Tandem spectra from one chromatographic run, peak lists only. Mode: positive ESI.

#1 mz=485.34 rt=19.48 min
485.34 100
483.35 15
483.27 11
482.26 8
462.96 6
454.68 7
442.36 6
442.30 30
441.29 20
431.99 6
415.00 5
397.25 5
385.23 10
383.16 7
365.22 6
357.21 6
349.15 7
329.25 6
287.22 6
282.02 6
278.99 6
265.96 6
250.66 5
233.43 6
224.77 6
202.18 7
171.00 6
129.99 7

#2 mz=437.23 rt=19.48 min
437.24 100
435.43 11
434.33 10
430.54 12
419.35 9
372.18 18
371.17 13
367.29 10
357.35 13
349.28 12
344.18 10
340.28 11
339.34 11
320.28 10
315.30 11
301.97 11
301.31 10
300.96 10
283.27 10
279.14 9
255.53 10
220.09 9
217.10 12
212.10 10
176.44 10
109.10 9
101.95 9
51.54 10

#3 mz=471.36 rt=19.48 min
471.44 19
471.36 100
471.06 10
470.96 8
469.79 11
469.32 23
469.16 9
468.33 12
452.42 9
450.54 14
433.34 8
432.82 11
428.27 9
411.17 10
401.28 10
363.25 8
355.34 10
339.60 9
289.11 9
284.11 9
271.06 8
265.96 20
226.95 8
211.13 13
197.98 11
161.61 8
147.15 11
135.55 8

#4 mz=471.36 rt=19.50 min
471.37 100
471.27 5
469.38 12
469.33 8
469.28 6
438.77 8
428.29 6
405.13 6
402.93 5
401.45 5
292.61 5
265.96 9
244.36 5
235.20 6
226.95 9
200.95 5
194.08 5
154.96 5
129.99 6
113.02 7
74.45 6

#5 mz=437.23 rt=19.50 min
437.45 7
437.29 6
437.23 100
437.18 7
434.34 6
419.33 10
417.37 6
414.42 6
392.19 7
391.46 7
371.16 15
368.94 6
368.11 6
358.36 6
357.35 10
341.66 9
283.29 7
243.94 6
242.00 6
227.96 7
227.74 7
217.10 7
184.89 6
173.10 6
146.03 7
110.70 6
75.86 7
71.12 7

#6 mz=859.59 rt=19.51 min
859.58 10
727.84 11
543.40 9
498.89 9
452.35 10
451.21 10
447.30 10
443.30 14
442.30 52
441.29 100
413.37 11
368.90 10
364.25 10
345.26 10
326.89 9
315.22 10
315.17 12
301.22 9
300.96 10
283.03 9
229.00 9
226.95 19
217.09 10
196.01 9
180.98 13
158.96 11
138.20 9
106.95 10

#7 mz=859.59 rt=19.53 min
856.67 9
793.74 8
655.16 7
499.90 7
479.25 7
476.80 8
463.86 8
453.21 7
451.35 10
445.32 8
443.29 7
442.30 26
441.30 100
369.95 8
362.92 7
348.48 9
338.14 7
337.14 7
317.92 7
265.97 8
230.88 8
226.95 23
219.12 7
218.10 9
158.96 7
98.41 8
86.72 7
84.98 7

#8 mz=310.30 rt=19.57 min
310.31 100
310.19 7
310.13 12
308.31 7
308.17 8
307.19 10
294.29 12
293.28 32
276.28 7
275.28 12
268.26 10
226.96 7
221.82 8
212.20 7
195.52 7
153.12 7
151.15 7
149.13 13
143.13 8
142.74 8
142.17 10
128.10 7
124.12 8
118.54 8
111.12 9
107.07 8
100.61 8
53.14 7

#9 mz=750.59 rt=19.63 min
750.51 8
748.69 15
731.53 9
685.40 7
679.12 8
672.04 8
612.92 9
545.00 9
443.29 9
442.30 27
441.30 100
411.28 8
375.40 8
337.85 9
333.30 8
293.95 10
283.26 7
276.84 9
261.13 8
238.26 8
236.16 9
230.92 9
226.95 13
198.20 8
162.94 7
158.96 7
157.77 9
129.98 9

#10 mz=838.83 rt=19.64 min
838.79 12
835.77 16
834.78 12
779.72 12
703.85 9
702.87 31
635.86 10
634.88 14
597.88 12
577.56 9
567.93 13
566.88 21
493.11 9
483.34 9
430.91 29
429.29 11
420.37 10
365.28 9
362.92 18
337.15 10
268.18 9
265.97 10
232.97 10
227.97 10
226.95 100
173.08 14
159.14 12
158.97 23

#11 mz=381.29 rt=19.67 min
381.30 100
379.27 9
336.12 7
298.77 7
269.87 9
243.93 8
243.63 8
232.12 8
226.94 9
222.80 8
209.79 7
193.54 7
184.99 8
159.96 8
158.96 8
121.96 7
116.52 11
96.95 9
54.96 9
52.28 10
50.45 9

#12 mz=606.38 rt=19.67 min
606.52 15
606.39 100
606.27 11
604.40 17
603.90 15
603.41 26
587.53 9
576.93 9
521.41 9
517.25 9
469.94 15
430.92 13
401.93 11
371.15 10
362.92 14
337.16 12
336.99 10
294.96 9
294.93 9
277.42 9
267.03 9
265.96 10
226.95 19
174.94 11
173.08 14
103.02 10
65.80 10
65.43 11

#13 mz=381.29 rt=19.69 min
381.30 100
381.10 7
379.32 6
379.17 6
360.39 10
341.23 8
337.13 6
321.88 8
311.12 5
244.93 7
243.94 7
242.93 7
226.95 5
182.98 7
175.95 7
159.01 9
158.96 6
156.28 10
155.77 6
124.25 6
102.58 7
85.23 7
59.94 7

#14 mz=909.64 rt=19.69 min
909.76 18
909.65 100
896.80 8
838.83 8
830.77 7
778.92 7
776.53 12
770.85 37
704.85 7
702.87 9
638.36 7
634.87 24
561.94 8
554.99 9
550.89 8
523.35 7
461.41 7
435.86 10
435.27 7
430.91 8
429.27 7
362.92 13
252.87 7
226.95 45
220.55 7
168.83 7
126.75 7
66.28 7

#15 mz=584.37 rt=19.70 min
584.52 11
584.38 100
582.48 9
582.37 9
548.33 9
541.43 9
537.93 11
518.21 10
511.37 9
483.36 9
478.80 11
469.92 10
449.01 9
448.89 9
447.91 20
430.92 12
387.58 10
362.91 12
294.92 9
265.96 13
242.92 9
226.95 48
210.77 9
179.36 9
178.39 10
176.08 10
139.24 12
63.60 9

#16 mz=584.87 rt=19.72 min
584.88 100
584.51 10
582.44 11
555.85 11
531.44 13
515.26 10
481.36 10
447.91 13
394.23 9
383.08 9
379.19 10
378.90 12
375.25 11
363.92 10
362.92 15
330.15 9
301.20 10
294.94 10
279.65 9
242.92 13
226.95 17
213.16 9
181.10 9
176.01 10
175.95 11
158.96 20
143.75 10
101.26 10

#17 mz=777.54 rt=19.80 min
777.65 14
777.56 100
775.66 13
775.54 41
715.18 11
641.15 10
571.31 10
522.33 10
521.30 19
499.45 11
497.31 13
496.29 10
495.27 10
447.91 11
430.92 11
369.20 10
362.03 12
343.25 9
315.24 10
306.90 10
297.09 10
282.97 10
269.97 9
226.95 41
173.08 11
158.96 11
132.82 11
92.64 10

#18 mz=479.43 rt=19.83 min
479.44 100
476.80 13
462.43 39
461.42 40
442.29 23
441.30 72
439.39 11
439.31 17
421.93 10
421.36 23
416.12 10
391.08 10
335.10 12
325.52 11
321.33 16
295.85 10
243.94 9
226.95 16
225.36 11
225.14 27
217.51 11
197.97 10
186.10 12
174.91 10
158.96 12
125.11 11
99.06 11
78.48 14

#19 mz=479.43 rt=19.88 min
479.43 100
477.40 7
463.43 12
462.42 16
462.34 7
461.42 39
461.32 8
442.30 13
441.29 39
435.37 7
422.37 9
421.36 14
396.42 8
343.05 7
342.86 8
322.32 7
321.32 33
319.31 7
260.39 10
243.14 9
239.51 8
225.14 7
205.03 7
202.91 7
200.74 7
169.04 9
139.08 7
125.10 7

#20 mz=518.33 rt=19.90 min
518.34 100
518.19 11
518.16 10
518.02 9
516.37 14
503.14 10
460.39 9
447.90 9
402.95 7
395.73 10
389.13 8
385.15 8
373.20 8
343.13 9
313.19 10
276.15 9
270.28 8
265.97 8
253.96 9
243.94 10
242.93 9
226.95 11
210.12 11
201.54 10
197.97 10
180.09 8
158.96 10
144.07 11

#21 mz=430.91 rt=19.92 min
429.30 5
428.31 5
428.23 6
381.18 5
371.16 6
362.93 5
331.74 6
312.29 5
271.12 6
253.66 5
229.43 5
227.95 7
226.95 100
226.85 7
226.76 5
187.13 5
184.89 7
167.69 5
158.96 31
152.13 8
142.29 6
135.07 6
126.35 6
122.73 5
90.98 7
89.18 7
62.52 7
49.43 7

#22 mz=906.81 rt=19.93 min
838.84 14
771.84 12
770.86 10
762.51 10
703.91 14
702.87 23
665.36 8
634.87 39
609.36 9
566.89 15
515.27 9
498.89 30
430.91 17
427.23 9
362.92 27
348.99 9
294.94 32
246.38 10
227.96 9
226.95 100
226.90 9
223.32 8
190.94 9
158.96 15
137.78 10
110.28 8
102.41 10
69.74 8

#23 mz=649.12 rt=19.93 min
649.46 10
649.13 100
647.42 17
645.49 11
635.44 9
632.96 10
630.54 9
628.57 10
616.47 9
608.84 10
585.17 10
583.58 9
512.97 10
497.85 9
430.91 24
420.89 10
404.90 11
376.86 8
374.88 10
306.93 9
242.97 8
242.93 16
241.19 8
226.95 19
158.96 17
106.95 11
63.12 9
49.09 9

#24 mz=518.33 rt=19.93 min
518.34 100
516.37 13
515.80 10
515.36 9
507.35 11
503.74 9
503.30 9
496.92 9
437.26 9
430.94 9
430.91 8
417.40 9
414.25 9
388.26 10
322.25 12
300.96 8
265.96 12
264.57 11
243.94 14
242.91 8
226.95 10
197.86 8
180.10 17
158.96 12
126.03 8
107.97 10
107.67 8
69.91 10

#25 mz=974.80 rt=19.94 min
970.67 16
872.84 10
865.33 13
840.88 10
839.83 13
838.83 18
770.86 10
733.33 11
702.87 14
634.87 16
566.89 13
566.88 11
504.94 10
498.90 14
442.29 9
430.91 21
362.92 34
334.86 12
300.96 9
294.94 15
287.59 10
264.05 11
227.95 24
226.95 100
218.16 10
176.46 10
176.31 10
99.27 11

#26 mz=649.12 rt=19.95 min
649.12 100
647.56 7
647.43 9
619.41 6
584.78 8
582.07 6
511.21 6
447.90 15
447.33 7
445.85 6
442.87 6
430.91 6
407.80 7
378.89 10
362.93 10
352.47 6
306.89 6
282.68 8
243.94 7
242.93 11
229.96 6
226.95 17
217.10 5
158.96 5
137.68 6
135.01 6
83.69 6
56.39 6

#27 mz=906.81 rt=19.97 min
904.66 9
872.64 9
838.83 12
776.51 8
771.84 12
770.84 30
702.86 15
637.90 14
634.87 28
572.89 9
567.89 9
566.89 31
498.91 18
493.41 11
491.42 9
462.42 11
430.91 44
362.93 31
295.44 10
226.95 100
225.89 9
211.32 10
160.28 9
158.96 14
158.86 10
78.92 8
54.92 11
49.06 8

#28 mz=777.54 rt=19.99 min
777.55 100
774.86 8
774.60 10
733.32 9
641.16 8
609.17 8
566.91 13
540.88 8
521.34 9
498.93 9
497.31 17
441.29 16
407.16 10
363.93 7
362.91 12
311.06 10
308.26 9
301.23 9
247.37 8
243.96 9
242.92 8
227.96 11
226.95 27
216.92 12
174.94 8
154.66 8
135.04 8
109.11 10

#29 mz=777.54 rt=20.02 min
777.55 100
775.58 9
641.15 12
640.48 9
630.03 10
566.90 9
537.36 9
521.33 11
497.31 42
453.93 9
442.25 9
441.29 13
437.20 9
430.91 16
427.30 10
401.93 10
379.93 10
378.88 9
362.93 28
360.30 9
300.97 14
266.97 9
242.93 13
226.95 23
176.07 10
159.45 11
149.24 9
125.72 8

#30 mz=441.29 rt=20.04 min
441.35 5
441.30 100
439.36 4
439.15 4
438.40 8
438.24 16
433.99 4
421.36 6
401.28 5
382.15 4
372.16 4
371.21 6
371.16 6
371.06 5
364.19 6
315.16 4
303.29 4
268.20 6
256.96 7
243.95 5
238.90 6
200.37 5
175.81 5
145.07 4
129.99 6
89.71 7
61.02 6

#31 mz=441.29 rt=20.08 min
441.30 100
439.77 6
439.43 6
439.24 9
438.23 6
421.35 9
420.99 6
402.96 9
401.25 6
399.27 5
383.29 5
376.98 5
374.68 8
371.16 16
344.64 6
315.15 5
308.88 5
306.89 7
282.85 5
256.15 6
241.31 5
238.95 6
231.29 6
228.95 5
226.95 9
171.03 6
158.96 8
95.08 6

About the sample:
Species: Peltigera hymenina (lichen)
Acquired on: maXis
Method: UHPLC C18, Maxis Q-TOF, positive ESI
Extract: 50:50 acetonitrile/water
Material: lichen surface scrape
Project: Peltigera sp Lichen Average Surface Scrape
MassIVE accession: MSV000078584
